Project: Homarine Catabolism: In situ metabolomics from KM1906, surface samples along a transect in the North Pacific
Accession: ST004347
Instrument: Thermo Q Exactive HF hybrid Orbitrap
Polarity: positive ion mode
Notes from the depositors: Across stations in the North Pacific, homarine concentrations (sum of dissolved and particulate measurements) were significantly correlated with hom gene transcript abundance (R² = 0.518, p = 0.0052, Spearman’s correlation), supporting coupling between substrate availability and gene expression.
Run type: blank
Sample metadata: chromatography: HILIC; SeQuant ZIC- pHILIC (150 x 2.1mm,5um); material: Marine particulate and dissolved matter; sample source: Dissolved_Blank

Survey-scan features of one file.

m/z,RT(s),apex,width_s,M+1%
246.243,247,1.6e4,47,-
304.285,247,1.4e4,5,-
113.035,248,1.9e4,32,-
183.169,248,1.8e4,84,-
438.379,248,1.7e4,107,-
212.165,248,1.4e4,10,-
196.091,249,2.5e4,40,-
216.160,249,1.7e4,8,-
456.883,249,1.4e4,14,-
186.222,249,1.4e4,6,-
437.346,250,1.6e4,33,-
416.374,250,1.5e4,63,-
227.297,251,1.7e4,57,-
97.992,251,1.5e4,56,-
141.983,253,1.8e4,169,-
160.023,253,1.8e4,44,-
133.064,253,1.5e4,13,-
357.099,255,2.4e4,80,-
200.968,255,1.6e4,72,-
130.123,256,1.5e4,15,-
191.128,256,1.4e4,32,-
447.347,256,1.4e4,16,-
150.085,257,1.9e4,27,-
249.185,257,1.6e4,26,-
208.191,257,1.6e4,25,-
102.067,257,1.5e4,25,-
241.003,257,1.4e4,12,-
144.077,258,2.5e4,16,-
184.038,260,1.4e4,29,-
95.019,261,1.6e4,31,-
217.159,261,1.4e4,6,-
145.097,261,1.4e4,17,-
109.065,262,1.5e4,15,-
218.073,263,2.4e4,34,-
469.939,263,1.7e4,32,-
153.077,263,1.5e4,55,-
234.134,263,1.5e4,15,-
230.065,263,1.4e4,21,-
152.071,263,1.4e4,22,-
160.097,266,1.5e4,38,-
230.175,266,1.4e4,31,-
425.267,267,1.9e4,101,-
228.123,267,1.5e4,15,-
112.040,267,2.8e4,21,-
148.035,267,1.4e4,18,-
256.059,268,1.5e4,47,-
437.346,269,1.5e4,10,-
215.164,269,1.5e4,9,-
198.149,269,1.4e4,32,-
405.135,270,2.9e4,35,-
258.170,270,2.4e4,29,-
384.157,270,2.0e4,30,-
141.091,270,1.6e4,6,-
356.881,270,1.5e4,40,-
236.128,270,1.4e4,7,-
93.070,270,1.4e4,22,-
171.102,271,1.5e4,25,-
284.295,271,1.4e4,31,-
109.065,273,1.6e4,11,-
180.982,274,1.6e4,35,-
140.011,274,1.6e4,21,-
240.232,274,1.4e4,15,-
225.033,276,2.3e4,29,-
130.109,276,1.9e4,22,-
187.999,276,1.8e4,22,-
140.082,276,1.5e4,31,-
120.056,276,1.5e4,12,-
198.113,276,1.4e4,11,-
230.085,276,1.4e4,19,-
218.936,277,2.4e4,23,-
168.946,277,1.7e4,42,-
432.238,278,1.5e4,42,-
99.081,279,2.4e4,15,-
102.067,279,1.5e4,14,-
388.212,280,2.0e4,41,-
382.130,280,1.6e4,29,-
189.149,280,1.5e4,6,-
134.118,281,2.0e4,32,-
428.276,281,1.9e4,63,-
185.154,281,1.8e4,57,-
163.050,281,1.6e4,20,-
359.205,281,1.5e4,9,-
275.278,281,1.4e4,8,-
273.976,282,2.6e4,12,-
95.019,282,1.7e4,40,-
73.040,282,1.7e4,19,-
148.035,282,1.4e4,15,-
88.022,283,1.7e4,8,-
186.009,283,1.4e4,32,-
213.185,283,1.4e4,10,-
172.133,283,1.4e4,15,-
408.369,284,1.4e4,24,-
157.170,285,1.4e4,24,-
216.160,286,1.6e4,17,-
133.064,286,1.4e4,6,-
186.953,287,2.7e4,55,-
200.128,287,2.2e4,55,-
381.384,287,1.6e4,14,-
391.961,288,2.6e4,22,-
270.038,288,1.6e4,6,-
173.129,288,1.5e4,24,-
533.281,288,1.5e4,9,-
216.067,288,1.5e4,7,-
150.085,289,1.5e4,20,-
212.165,289,1.4e4,32,-
141.091,290,1.6e4,21,-
258.279,290,1.4e4,23,-
135.081,291,2.4e4,27,-
358.234,292,1.8e4,39,-
552.871,294,1.9e4,14,-
194.997,294,1.7e4,49,-
160.133,294,1.7e4,103,-
570.843,294,1.7e4,21,-
318.301,294,1.6e4,24,-
153.127,294,1.5e4,12,-
141.047,295,6.1e4,31,-
312.041,295,5.7e4,32,-
354.051,295,5.2e4,184,-
285.200,295,4.7e4,27,-
409.052,295,1.4e4,7,-
399.109,296,3.7e4,17,-
259.169,296,2.0e4,24,-
170.154,296,1.9e4,81,-
255.075,296,1.7e4,36,-
450.185,296,1.6e4,5,-
166.117,296,1.4e4,12,-
136.062,298,3.7e4,36,-
456.883,298,2.1e4,19,-
137.071,298,1.4e4,6,-
123.056,299,4.5e4,10,-
107.061,299,4.4e4,13,-
110.072,299,4.3e4,11,-
106.066,299,3.6e4,12,-
159.022,299,3.4e4,8,-
111.067,299,2.9e4,29,-
84.081,299,2.4e4,26,-
73.040,299,2.4e4,10,-
105.070,299,2.3e4,7,-
125.082,299,2.3e4,26,-
150.128,299,2.2e4,14,-
108.045,299,1.9e4,16,-
122.072,299,1.9e4,22,-
134.097,299,1.9e4,26,-
143.107,299,1.5e4,34,-
262.172,299,1.4e4,8,-
240.069,299,1.4e4,10,-
69.045,300,6.5e4,11,-
113.046,300,3.7e4,9,-
120.081,300,2.2e4,27,-
166.086,300,1.7e4,21,-
72.045,300,1.5e4,21,-
164.971,300,1.4e4,13,-
84.056,301,3.7e4,14,-
198.149,301,1.7e4,27,-
304.248,301,1.5e4,14,-
257.153,302,6.7e4,39,-
216.020,302,3.6e4,45,-
129.066,302,1.8e4,31,-
180.102,302,1.8e4,85,-
243.207,302,1.7e4,50,-
115.087,302,1.6e4,13,-
151.087,302,1.5e4,9,-
230.175,302,1.5e4,13,-
211.097,302,1.4e4,12,-
300.998,303,4.1e4,46,-
313.176,303,3.2e4,37,-
140.143,303,2.8e4,204,-
169.097,303,2.5e4,47,-
427.109,303,2.3e4,35,-
485.866,303,2.1e4,14,-
128.144,303,2.0e4,49,-
91.124,303,1.9e4,14,-
130.065,303,1.8e4,24,-
210.029,303,1.7e4,8,-
355.935,303,1.4e4,15,-
126.066,304,2.6e4,28,-
113.071,304,2.2e4,47,-
236.128,304,2.1e4,34,-
432.238,304,1.5e4,6,-
100.040,305,2.7e4,33,-
84.045,305,2.1e4,29,-
378.906,305,2.0e4,30,-
122.060,305,1.8e4,36,-
105.045,306,3.8e4,32,-
218.212,306,1.9e4,80,-
186.113,306,1.4e4,17,-
158.081,307,2.5e4,36,-
275.176,307,1.9e4,8,-
288.253,307,1.7e4,30,-
240.233,307,1.7e4,10,-
234.134,307,1.6e4,18,-
409.051,307,1.6e4,6,-
89.060,308,1.6e4,77,-
164.107,308,1.5e4,27,-
227.201,309,1.8e4,49,-
318.300,309,1.8e4,10,-
246.243,309,1.6e4,19,-
153.128,309,1.5e4,17,-
154.122,309,1.4e4,12,-
186.185,309,2.5e4,23,-
